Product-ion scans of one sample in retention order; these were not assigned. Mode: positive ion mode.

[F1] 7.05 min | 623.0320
# m/z | intensità
289.9303 | 5
290.9138 | 4
331.9425 | 7
351.9489 | 6
393.9616 | 15
413.9684 | 10
415.9659 | 10
455.9826 | 15
457.9795 | 4
475.9888 | 18
477.9860 | 34
540.0040 | 82
541.0051 | 10
558.0144 | 24
623.0325 | 100

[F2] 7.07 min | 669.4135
# m/z | intensità
184.0521 | 1
337.1648 | 1
338.1734 | 1
339.1819 | 24
340.1858 | 6
341.1930 | 1
353.1987 | 29
354.2027 | 7
355.1795 | 3
355.2111 | 3
356.1843 | 1
356.2159 | 1
367.1792 | 1
625.4269 | 2
626.4296 | 1
651.4037 | 3
652.4094 | 2
653.4012 | 1
667.4008 | 2
667.5054 | 1
669.4132 | 100

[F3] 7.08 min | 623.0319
# m/z | intensità
289.9288 | 5
331.9429 | 10
351.9508 | 6
393.9624 | 16
395.9617 | 4
413.9682 | 10
415.9643 | 11
455.9827 | 13
457.9770 | 5
475.9890 | 20
477.9843 | 31
478.9813 | 4
540.0028 | 80
541.0081 | 8
558.0148 | 28
559.0178 | 4
623.0315 | 100

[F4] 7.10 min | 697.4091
# m/z | intensità
121.0730 | 2
133.0728 | 3
299.1866 | 3
321.1722 | 14
322.1754 | 4
323.1863 | 4
339.1828 | 56
340.1850 | 12
341.1964 | 9
351.1835 | 2
353.1974 | 5
355.1823 | 5
357.1908 | 4
365.1663 | 3
367.1832 | 53
368.1883 | 11
369.1906 | 6
381.1952 | 67
382.2001 | 15
383.2108 | 8
385.1938 | 4
397.1906 | 6
399.2037 | 5
635.3718 | 2
637.3871 | 27
638.3908 | 11
639.4048 | 17
640.4042 | 5
641.4200 | 3
655.4030 | 7
656.3976 | 3
657.4131 | 3
694.4611 | 3
695.3921 | 9
695.4899 | 2
697.4091 | 100

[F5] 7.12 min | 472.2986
# m/z | intensità
315.2190 | 4
316.2212 | 1
375.2429 | 3
412.2752 | 59
413.2789 | 22
414.2826 | 2
472.2985 | 100

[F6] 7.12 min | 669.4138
# m/z | intensità
147.0897 | 1
147.9873 | 1
321.1681 | 1
337.1666 | 1
338.1714 | 1
339.1819 | 21
340.1856 | 5
341.1961 | 2
342.2003 | 1
352.1906 | 1
353.1988 | 28
354.2029 | 7
355.1794 | 2
355.2101 | 3
356.1837 | 1
357.1940 | 1
367.1792 | 3
368.1815 | 1
609.3896 | 1
625.4198 | 2
626.4265 | 1
651.4029 | 2
652.4100 | 1
653.4083 | 1
666.5589 | 1
667.3974 | 3
667.5164 | 1
669.4139 | 100

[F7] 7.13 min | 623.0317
# m/z | intensità
289.9286 | 4
331.9441 | 8
351.9501 | 6
393.9622 | 18
413.9706 | 13
415.9646 | 11
455.9806 | 17
457.9778 | 5
475.9884 | 18
477.9843 | 31
540.0034 | 88
541.0053 | 10
558.0144 | 25
623.0316 | 100

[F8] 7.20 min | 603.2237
# m/z | intensità
444.2268 | 3
455.2159 | 2
471.2148 | 3
472.2227 | 3
482.2064 | 6
483.2111 | 9
484.1875 | 5
485.1909 | 3
488.2159 | 5
489.2208 | 2
497.1952 | 6
498.2012 | 60
499.2079 | 72
500.2132 | 30
501.2209 | 12
502.2261 | 3
515.2346 | 2
516.2114 | 5
517.2145 | 2
520.2081 | 9
521.2114 | 2
525.1903 | 5
526.1953 | 11
527.2044 | 80
528.2073 | 30
529.2114 | 14
530.1894 | 4
530.2161 | 4
543.2014 | 13
544.2064 | 13
545.2103 | 6
546.2209 | 2
548.2056 | 5
559.2303 | 3
575.2264 | 2
603.2230 | 100

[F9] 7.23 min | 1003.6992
# m/z | intensità
513.3369 | 100
514.3392 | 27
515.3408 | 5
671.3964 | 2
683.3930 | 13
684.3981 | 7
685.3968 | 2
695.5239 | 3
921.5482 | 3
922.5436 | 2

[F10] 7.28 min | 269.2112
# m/z | intensità
79.0196 | 10
81.0352 | 12
91.0217 | 12
93.0372 | 25
95.0529 | 13
105.0388 | 44
107.0550 | 28
109.0703 | 27
117.0398 | 14
119.0564 | 61
121.0722 | 28
129.0413 | 11
131.0577 | 40
133.0737 | 31
135.0892 | 11
143.0592 | 27
145.0751 | 56
147.0909 | 100
148.0942 | 11
149.1060 | 15
156.0683 | 10
157.0768 | 48
159.0924 | 52
161.1082 | 35
171.0935 | 48
172.0990 | 10
173.1097 | 40
175.1238 | 10
185.1102 | 35
187.1266 | 20
199.1276 | 51
200.1331 | 14
213.1447 | 66
214.1493 | 15
227.1611 | 15
269.2112 | 67

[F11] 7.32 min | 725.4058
# m/z | intensità
321.1706 | 12
322.1747 | 3
367.1785 | 100
368.1819 | 23
369.1846 | 4
381.1949 | 79
382.1986 | 18
383.2019 | 3
665.3823 | 4
725.4052 | 41

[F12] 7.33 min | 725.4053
# m/z | intensità
104.0744 | 3
132.0738 | 3
321.1709 | 10
322.1770 | 2
353.2012 | 3
361.2619 | 2
367.1786 | 100
368.1812 | 23
369.1864 | 4
381.1960 | 71
382.1991 | 16
397.1904 | 9
398.1911 | 3
399.2030 | 2
665.3837 | 9
666.3868 | 4
667.3970 | 3
669.4095 | 3
723.4358 | 4
725.4046 | 60

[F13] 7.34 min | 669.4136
# m/z | intensità
205.0636 | 1
337.1671 | 1
339.1823 | 28
340.1880 | 7
341.1966 | 4
352.1918 | 4
353.1986 | 46
354.2037 | 13
355.2118 | 4
625.4236 | 1
651.4040 | 3
652.4064 | 1
667.4026 | 3
667.5173 | 1
669.4136 | 100

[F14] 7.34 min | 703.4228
# m/z | intensità
151.0861 | 8
159.0947 | 7
163.0890 | 6
171.0926 | 6
179.0841 | 31
339.1838 | 14
341.1973 | 10
342.1978 | 6
353.1973 | 6
355.1773 | 12
355.2094 | 6
357.1895 | 8
359.2118 | 6
361.2081 | 7
369.1918 | 12
371.1711 | 10
371.2068 | 10
373.1894 | 11
381.1960 | 7
382.2012 | 6
383.2072 | 7
385.1971 | 9
389.2039 | 11
399.2063 | 6
607.3757 | 5
625.3867 | 14
626.3964 | 11
640.4025 | 12
641.4139 | 10
643.3945 | 9
643.4414 | 7
685.4344 | 6
699.3976 | 8
700.4061 | 100
701.4205 | 66
703.4299 | 49

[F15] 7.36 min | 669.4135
# m/z | intensità
104.0755 | 1
205.0628 | 1
337.1674 | 1
338.1731 | 1
339.1820 | 18
340.1872 | 5
341.1956 | 5
351.1845 | 1
352.1900 | 1
353.1986 | 34
354.2038 | 9
355.1770 | 2
355.2103 | 4
356.2128 | 1
367.1765 | 1
542.4905 | 1
625.4237 | 2
626.4222 | 1
651.4046 | 3
652.4088 | 1
666.5616 | 1
667.3954 | 3
667.5114 | 1
669.4138 | 100

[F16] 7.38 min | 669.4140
# m/z | intensità
219.0813 | 1
338.1737 | 1
339.1826 | 15
340.1855 | 4
341.1979 | 2
351.1821 | 1
353.1987 | 33
354.2039 | 11
355.2104 | 4
367.1823 | 1
607.4120 | 1
625.4241 | 1
626.4268 | 1
651.4026 | 3
652.4058 | 1
667.3974 | 3
669.4139 | 100

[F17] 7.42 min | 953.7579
# m/z | intensità
75.0076 | 3
85.0671 | 4
93.0219 | 25
99.0850 | 2
113.1017 | 3
133.0214 | 4
155.1548 | 3
184.0521 | 4
229.0535 | 2
247.0667 | 2
327.3156 | 7
328.3202 | 2
345.3259 | 100
346.3294 | 24
347.3333 | 3
423.3417 | 4
424.3415 | 2
499.3583 | 10
553.2557 | 2

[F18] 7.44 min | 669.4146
# m/z | intensità
147.9886 | 2
262.2399 | 1
337.1656 | 1
338.1752 | 1
339.1827 | 19
340.1860 | 7
341.1966 | 4
351.1808 | 2
352.1932 | 1
353.1992 | 44
354.2048 | 13
355.2129 | 6
357.1927 | 1
367.1784 | 2
424.3145 | 1
560.4995 | 2
625.4260 | 2
626.4251 | 1
651.4008 | 3
652.4045 | 2
653.4153 | 1
666.5600 | 2
667.3991 | 8
667.5141 | 2
669.4139 | 100

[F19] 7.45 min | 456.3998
# m/z | intensità
84.9943 | 59
85.9974 | 3
109.0711 | 2
144.0759 | 11
145.0795 | 1
295.2860 | 3
397.3235 | 16
398.3280 | 4
454.2859 | 4
456.3990 | 100

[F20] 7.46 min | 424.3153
# m/z | intensità
108.0110 | 1
109.0191 | 1
136.0460 | 7
137.0513 | 1
148.0485 | 1
150.0635 | 6
151.0664 | 1
169.0460 | 1
178.0979 | 3
206.1317 | 2
220.1488 | 3
234.1650 | 1
248.1825 | 1
276.2148 | 1
290.2318 | 1
346.2997 | 1
358.3005 | 1
360.3146 | 14
361.3174 | 3
362.3220 | 1
409.2920 | 2
410.2956 | 1
422.2999 | 3
424.3153 | 100

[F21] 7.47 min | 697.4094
# m/z | intensità
353.1989 | 63
354.2021 | 14
355.2060 | 2
357.1794 | 2
367.1790 | 80
368.1823 | 19
369.1855 | 2
697.4093 | 100

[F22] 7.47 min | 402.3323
# m/z | intensità
108.0170 | 12
338.3310 | 100
339.3346 | 23
340.3379 | 2

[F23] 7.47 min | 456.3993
# m/z | intensità
84.9944 | 68
85.9979 | 2
109.0713 | 1
144.0759 | 8
295.2868 | 3
397.3233 | 17
398.3273 | 4
456.3994 | 100

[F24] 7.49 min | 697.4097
# m/z | intensità
353.1987 | 72
354.2025 | 17
367.1787 | 89
368.1823 | 22
369.1858 | 3
697.4093 | 100

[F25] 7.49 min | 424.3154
# m/z | intensità
79.0212 | 1
84.9959 | 1
98.9513 | 1
109.0200 | 1
133.0728 | 1
134.0322 | 1
136.0474 | 5
143.0596 | 1
145.0753 | 1
147.0924 | 1
148.0454 | 2
150.0643 | 4
151.0682 | 1
157.0740 | 1
164.0817 | 1
165.0878 | 1
178.0973 | 2
179.1016 | 1
191.0869 | 1
206.1301 | 1
209.1127 | 1
220.1437 | 1
248.1821 | 2
290.2337 | 2
325.1884 | 1
343.2068 | 1
358.2984 | 2
359.2961 | 1
360.3114 | 14
361.3163 | 4
362.3166 | 1
406.3107 | 1
409.2917 | 3
410.2992 | 1
422.2982 | 8
424.3148 | 100

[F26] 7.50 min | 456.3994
# m/z | intensità
84.9945 | 81
85.9977 | 3
95.0523 | 2
109.0700 | 4
144.0760 | 11
295.2841 | 3
313.2993 | 2
397.3242 | 18
398.3243 | 3
456.3984 | 100

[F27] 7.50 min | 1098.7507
# m/z | intensità
339.1780 | 3
341.1994 | 4
353.2005 | 8
355.1761 | 4
367.1833 | 6
371.1773 | 8
373.1963 | 3
387.1672 | 3
422.2962 | 12
423.3024 | 4
424.3156 | 83
425.3169 | 16
426.3163 | 11
427.2192 | 3
456.3981 | 9
499.3521 | 4
500.3581 | 3
639.4022 | 3
659.4267 | 3
669.4105 | 8
670.4136 | 4
671.4180 | 5
683.4218 | 3
685.4112 | 6
686.4143 | 4
695.3941 | 4
697.4095 | 100
698.4115 | 40
699.4169 | 18
700.4207 | 5
701.4166 | 5
713.4044 | 4
727.4211 | 10
728.4254 | 5
1095.6276 | 3
1096.6248 | 3

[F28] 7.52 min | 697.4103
# m/z | intensità
321.1686 | 3
323.1845 | 2
332.1913 | 2
339.1813 | 17
340.1875 | 3
341.1983 | 2
342.2000 | 2
353.1987 | 60
354.2018 | 12
355.1816 | 2
355.2062 | 2
357.1888 | 1
367.1793 | 69
368.1828 | 18
369.1933 | 5
381.1945 | 7
382.1999 | 2
383.2099 | 2
511.4704 | 1
595.4149 | 2
635.3711 | 2
637.3841 | 6
638.3851 | 3
639.4036 | 16
640.4033 | 7
641.4003 | 2
655.3952 | 1
657.4124 | 5
658.4155 | 2
695.3967 | 9
697.4092 | 100

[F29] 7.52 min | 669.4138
# m/z | intensità
147.9865 | 2
188.0973 | 1
189.0672 | 3
219.0799 | 4
255.1185 | 1
262.2398 | 2
271.1511 | 2
295.1893 | 2
337.1661 | 2
338.1743 | 9
339.1821 | 21
340.1878 | 7
341.1960 | 2
351.1815 | 3
352.1886 | 2
353.1991 | 25
354.2060 | 63
355.2098 | 19
356.1864 | 2
356.2132 | 3
357.1936 | 2
367.1777 | 3
542.4907 | 1
560.5018 | 2
625.4225 | 2
651.4035 | 2
652.3956 | 2
667.3945 | 6
667.5129 | 2
669.4143 | 100

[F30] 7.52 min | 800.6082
# m/z | intensità
104.0759 | 16
105.0799 | 1
132.0743 | 8
178.0848 | 2
184.0513 | 27
185.0548 | 3
467.2707 | 2
472.3614 | 1
797.4981 | 2
797.5623 | 1
797.6315 | 2
798.5035 | 1
798.5862 | 1
798.6355 | 1
800.6080 | 100

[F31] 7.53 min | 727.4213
# m/z | intensità
104.0761 | 2
184.0515 | 5
337.1669 | 6
351.1830 | 4
353.1985 | 14
354.2001 | 4
361.2632 | 3
367.1771 | 2
397.1908 | 75
398.1942 | 19
399.2016 | 4
667.3991 | 3
724.5745 | 11
725.4062 | 4
725.5774 | 7
727.4207 | 100

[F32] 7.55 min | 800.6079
# m/z | intensità
86.0630 | 1
104.0760 | 16
105.0802 | 1
132.0746 | 7
178.0840 | 1
184.0511 | 24
185.0548 | 3
186.0560 | 1
472.3563 | 1
544.3589 | 1
797.4899 | 1
797.6253 | 2
798.5037 | 1
798.6318 | 2
800.6074 | 100

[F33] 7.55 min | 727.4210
# m/z | intensità
95.0521 | 4
104.0764 | 9
119.0569 | 4
132.0764 | 7
133.0740 | 3
184.0525 | 29
313.2577 | 3
321.2996 | 6
337.1645 | 6
351.1822 | 15
353.2000 | 16
354.2021 | 5
355.1754 | 6
361.2645 | 11
362.2653 | 4
364.2503 | 4
367.1793 | 13
369.1926 | 6
370.2032 | 4
371.2103 | 4
381.1964 | 5
397.1902 | 85
398.1931 | 12
399.2044 | 13
557.2520 | 4
667.3960 | 7
668.4069 | 4
669.4092 | 12
724.3867 | 6
724.4289 | 5
724.4932 | 3
724.5750 | 62
725.4053 | 26
725.5139 | 7
725.5780 | 44
727.4206 | 100

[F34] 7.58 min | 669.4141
# m/z | intensità
147.9878 | 1
337.1662 | 2
338.1726 | 1
339.1824 | 25
340.1876 | 6
341.1956 | 2
351.1824 | 2
352.1895 | 1
353.1993 | 50
354.2028 | 15
355.1785 | 3
355.2119 | 5
356.1866 | 1
356.2157 | 2
357.1941 | 1
367.1782 | 1
528.5096 | 1
560.4949 | 1
625.4224 | 2
651.4030 | 4
652.4097 | 2
653.4111 | 2
667.3995 | 6
667.5213 | 1
669.4140 | 100

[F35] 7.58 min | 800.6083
# m/z | intensità
104.0752 | 15
105.0781 | 1
124.9717 | 1
132.0746 | 7
133.0775 | 1
178.0845 | 2
184.0512 | 24
185.0547 | 3
186.0574 | 1
472.3581 | 1
483.3438 | 1
544.3549 | 1
797.5012 | 1
797.6330 | 2
798.4956 | 1
798.6292 | 1
800.6077 | 100

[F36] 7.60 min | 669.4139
# m/z | intensità
339.1832 | 38
340.1856 | 10
353.1989 | 100
354.2022 | 26
355.1798 | 3
355.2099 | 6
651.3989 | 2
667.3982 | 5
669.4139 | 78

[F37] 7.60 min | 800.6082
# m/z | intensità
86.0623 | 1
104.0757 | 14
105.0788 | 1
124.9711 | 1
132.0742 | 8
151.0873 | 1
178.0852 | 2
184.0513 | 26
185.0547 | 3
467.2720 | 1
472.3561 | 1
482.3242 | 1
544.3583 | 1
797.5054 | 2
797.6282 | 2
798.4977 | 1
798.6349 | 1
800.6081 | 100

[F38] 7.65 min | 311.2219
# m/z | intensità
93.0389 | 3
94.0413 | 6
105.0409 | 8
107.0299 | 4
107.0511 | 5
119.0577 | 6
128.9942 | 3
129.0423 | 5
131.9423 | 3
135.0897 | 5
142.0495 | 5
155.0554 | 3
157.0772 | 7
159.0072 | 10
159.0594 | 4
161.0697 | 5
164.0798 | 4
165.0623 | 3
173.0856 | 5
179.0514 | 4
182.0920 | 23
183.0995 | 3
184.0848 | 5
191.0984 | 4
193.0799 | 3
195.0927 | 3
197.1099 | 5
218.8495 | 3
229.0956 | 4
253.1790 | 3
268.2876 | 3
308.1182 | 3
311.2213 | 100

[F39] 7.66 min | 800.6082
# m/z | intensità
86.0633 | 1
104.0759 | 15
105.0798 | 1
124.9712 | 1
132.0741 | 7
133.0752 | 1
178.0854 | 1
184.0515 | 24
185.0545 | 3
186.0542 | 1
449.2629 | 2
450.2708 | 1
472.3578 | 1
482.3256 | 1
485.3561 | 9
486.3587 | 3
544.3612 | 1
765.4731 | 1
797.4987 | 5
797.6270 | 1
798.5015 | 3
798.6370 | 1
800.6080 | 100

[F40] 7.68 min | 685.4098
# m/z | intensità
321.1720 | 1
325.2032 | 2
325.2633 | 1
339.1805 | 9
340.1850 | 2
341.1975 | 2
353.1992 | 41
354.2040 | 14
355.1780 | 56
356.1810 | 12
357.1906 | 5
358.1968 | 1
367.1770 | 2
367.2131 | 2
369.1941 | 6
371.1787 | 2
371.2076 | 5
373.1894 | 1
381.1941 | 3
383.2095 | 1
397.1900 | 3
398.1957 | 1
399.2047 | 16
400.2091 | 4
623.4084 | 4
624.4091 | 2
625.4224 | 4
626.4296 | 1
655.3985 | 3
682.4134 | 2
682.5961 | 6
683.4010 | 23
683.6013 | 4
685.4116 | 100

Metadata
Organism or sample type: Sarcophyton glaucum
MS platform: maXis
Method: C18 reverse phase, ESI positive, maXis
Material: soft coral tissue, dried
Genotype: clade F
Extract: dichloromethane-methanol (1:1)
Latitude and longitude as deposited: 7.27 N, 134.53 E
Dataset: Sarcophyton coral samples from Palau
